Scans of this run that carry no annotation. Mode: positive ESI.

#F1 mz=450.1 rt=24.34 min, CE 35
188.9: 138
303.0: 87
321.1: 53
432.1: 999

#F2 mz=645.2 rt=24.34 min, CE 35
303.3: 58
449.1: 53
513.2: 999
578.7: 69
585.2: 587
627.3: 185

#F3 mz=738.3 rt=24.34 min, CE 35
295.0: 323
325.0: 266
426.5: 51
456.2: 58
457.0: 607
474.9: 999
588.8: 337
606.7: 190

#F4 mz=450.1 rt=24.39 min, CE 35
189.0: 156
303.0: 93
321.0: 55
432.1: 999

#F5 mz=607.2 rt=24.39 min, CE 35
224.0: 63
258.7: 86
295.0: 390
325.2: 268
401.3: 76
425.2: 113
427.2: 589
428.2: 94
442.9: 72
444.9: 63
456.9: 409
458.8: 58
474.8: 509
543.2: 116
546.1: 96
552.7: 101
588.8: 999
589.5: 60

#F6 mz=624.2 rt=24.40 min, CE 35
456.9: 247
475.0: 886
588.2: 64
588.9: 267
606.2: 313
607.0: 999

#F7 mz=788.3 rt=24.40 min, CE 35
258.9: 64
295.0: 375
324.9: 234
342.7: 46
426.8: 114
456.8: 811
474.9: 999
588.9: 140
590.0: 150
606.8: 187
751.9: 51

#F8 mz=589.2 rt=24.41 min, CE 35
254.9: 48
258.6: 137
277.0: 44
295.0: 712
306.9: 147
318.8: 82
325.1: 239
379.2: 53
390.9: 91
397.0: 62
399.6: 52
407.6: 73
409.0: 268
421.1: 159
426.4: 111
427.1: 712
456.2: 167
456.9: 999
471.0: 47
494.5: 51
514.3: 68
545.1: 54
570.0: 72
571.0: 92

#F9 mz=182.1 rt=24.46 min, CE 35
135.9: 250
164.9: 999

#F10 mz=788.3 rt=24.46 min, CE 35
295.1: 322
312.8: 42
324.9: 311
342.7: 46
426.9: 66
456.8: 829
474.3: 76
475.0: 999
588.7: 101
589.9: 56
606.9: 263

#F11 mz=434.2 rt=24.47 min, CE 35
136.0: 80
147.0: 48
164.9: 187
182.0: 999

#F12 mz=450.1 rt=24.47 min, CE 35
188.9: 167
303.1: 112
321.1: 53
432.1: 999

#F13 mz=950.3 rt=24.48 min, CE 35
271.0: 49
288.8: 97
295.1: 506
324.9: 582
403.1: 66
426.8: 127
456.2: 322
457.0: 999
474.5: 61
486.4: 52
505.0: 129
588.2: 120
589.0: 556
618.4: 168
619.0: 317
636.8: 192

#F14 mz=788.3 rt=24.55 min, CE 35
295.0: 234
324.9: 260
426.7: 44
456.8: 514
474.9: 999
588.7: 71
607.0: 192

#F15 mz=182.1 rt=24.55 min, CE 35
135.9: 243
164.9: 999

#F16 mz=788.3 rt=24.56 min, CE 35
294.9: 205
325.0: 249
342.8: 54
426.9: 41
456.8: 569
458.0: 50
474.9: 999
475.9: 89
588.8: 98
606.8: 295
607.9: 54

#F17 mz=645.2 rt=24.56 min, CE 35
300.3: 62
301.1: 56
429.2: 41
482.9: 110
500.2: 45
513.2: 670
514.3: 54
515.4: 66
579.0: 56
585.1: 310
626.3: 46
627.2: 999
628.1: 62

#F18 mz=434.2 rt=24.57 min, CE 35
136.0: 77
146.9: 49
165.0: 163
182.0: 999

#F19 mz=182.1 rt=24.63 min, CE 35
136.0: 264
164.9: 999

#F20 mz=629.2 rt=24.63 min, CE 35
365.2: 102
437.3: 49
467.2: 74
479.3: 169
497.2: 999
498.3: 124
509.2: 47
569.3: 473
570.4: 78
611.3: 684
612.3: 108

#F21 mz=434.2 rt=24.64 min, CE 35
135.9: 47
164.9: 147
182.0: 999
416.1: 51

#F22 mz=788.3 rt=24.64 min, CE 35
290.2: 43
295.0: 242
296.1: 226
312.9: 45
325.0: 248
325.9: 92
456.8: 519
457.8: 388
475.0: 999
475.9: 320
588.9: 75
589.9: 60
606.8: 186
607.8: 206

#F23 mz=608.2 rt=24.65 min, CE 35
179.0: 83
215.1: 52
301.2: 390
308.0: 999
308.7: 50
432.2: 77
443.2: 53
457.7: 46
475.7: 141
479.2: 449
533.2: 270
590.1: 205
590.8: 51

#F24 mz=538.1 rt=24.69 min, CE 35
231.1: 74
306.1: 117
317.1: 52
334.0: 999
409.1: 732
520.2: 95

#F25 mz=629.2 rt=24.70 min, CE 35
365.1: 70
437.3: 69
467.2: 54
479.2: 135
497.2: 999
498.3: 114
509.4: 48
569.3: 444
570.4: 77
611.3: 597
612.3: 109

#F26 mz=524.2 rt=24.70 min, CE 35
165.1: 179
182.0: 999
514.8: 43

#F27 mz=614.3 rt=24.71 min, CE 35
368.2: 54
386.1: 68
398.8: 100
413.0: 94
415.2: 444
416.5: 74
432.4: 247
433.3: 51
434.0: 153
452.3: 240
453.3: 240
467.2: 233
479.4: 69
482.4: 83
484.3: 144
517.6: 82
534.2: 44
539.5: 166
553.9: 174
560.4: 175
578.2: 128
594.2: 112
596.3: 999
597.7: 43

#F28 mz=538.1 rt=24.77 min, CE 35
231.0: 77
306.1: 120
317.1: 49
334.0: 999
409.1: 735
520.2: 107

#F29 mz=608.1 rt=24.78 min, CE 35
179.0: 160
233.0: 45
301.0: 435
308.1: 999
432.2: 69
479.0: 249
533.2: 142

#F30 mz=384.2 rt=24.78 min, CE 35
131.9: 999
253.0: 52

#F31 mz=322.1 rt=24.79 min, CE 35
143.9: 49
175.9: 217
193.0: 999
233.0: 169
304.2: 78

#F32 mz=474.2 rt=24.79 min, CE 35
145.0: 295
162.9: 88
207.9: 47
216.1: 157
226.1: 47
255.2: 167
268.9: 122
289.0: 271
292.5: 184
293.4: 117
294.0: 688
301.2: 344
305.0: 68
306.5: 45
308.0: 228
309.4: 69
311.7: 999
312.4: 99
324.9: 865
341.1: 252
342.8: 125
344.7: 131
348.2: 66
357.3: 59
359.1: 122
369.1: 227
376.0: 147
399.3: 59
415.1: 336
417.6: 246
429.4: 90
430.4: 78
442.4: 125
444.0: 107
456.1: 889
457.2: 303

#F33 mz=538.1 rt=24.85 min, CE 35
231.0: 63
306.1: 104
317.1: 58
334.0: 999
409.1: 693
520.2: 112

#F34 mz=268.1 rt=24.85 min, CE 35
135.9: 999

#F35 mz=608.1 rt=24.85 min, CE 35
179.1: 172
233.1: 57
301.0: 477
308.1: 999
432.1: 64
461.2: 52
479.0: 290
533.2: 154

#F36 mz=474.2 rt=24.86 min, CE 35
145.0: 113
166.9: 81
190.5: 81
204.1: 52
288.9: 204
293.9: 768
301.1: 59
306.8: 82
308.2: 188
311.8: 999
324.8: 222
325.5: 47
328.2: 72
345.5: 48
427.7: 56
438.2: 138
445.2: 67
449.0: 87
453.1: 44
456.3: 453
457.0: 88
464.9: 194

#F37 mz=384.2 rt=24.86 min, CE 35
131.9: 999

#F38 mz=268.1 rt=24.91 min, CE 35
135.9: 999

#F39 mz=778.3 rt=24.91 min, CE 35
229.0: 94
246.4: 82
255.0: 672
264.9: 351
269.0: 184
270.9: 56
283.1: 47
287.0: 73
304.8: 50
307.0: 556
314.5: 69
323.0: 117
365.0: 999
403.0: 63
410.7: 43
421.2: 106
438.5: 98
439.3: 81
454.9: 80
496.1: 117
497.1: 54
585.3: 40
610.3: 140
628.1: 890
742.2: 131
760.2: 567

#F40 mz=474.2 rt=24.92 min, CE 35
163.0: 115
178.9: 67
199.1: 41
246.9: 133
271.2: 79
277.7: 50
289.1: 84
291.9: 47
293.9: 588
306.7: 89
308.3: 187
311.8: 999
324.9: 440
342.7: 50
345.0: 73
354.8: 73
359.1: 45
414.3: 42
419.8: 83
428.2: 120
429.3: 50
438.3: 171
439.3: 99
445.3: 139
456.4: 376

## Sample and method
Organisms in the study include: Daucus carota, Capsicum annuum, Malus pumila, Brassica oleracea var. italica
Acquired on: LTQ-FT (Thermo Fisher Scientific)
Run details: organism: Fragaria x ananassa; tissue: fruit; isolate: KDRI2022_SE62_KP015
Data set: LC-MS analysis of 15 vegetables and fruits
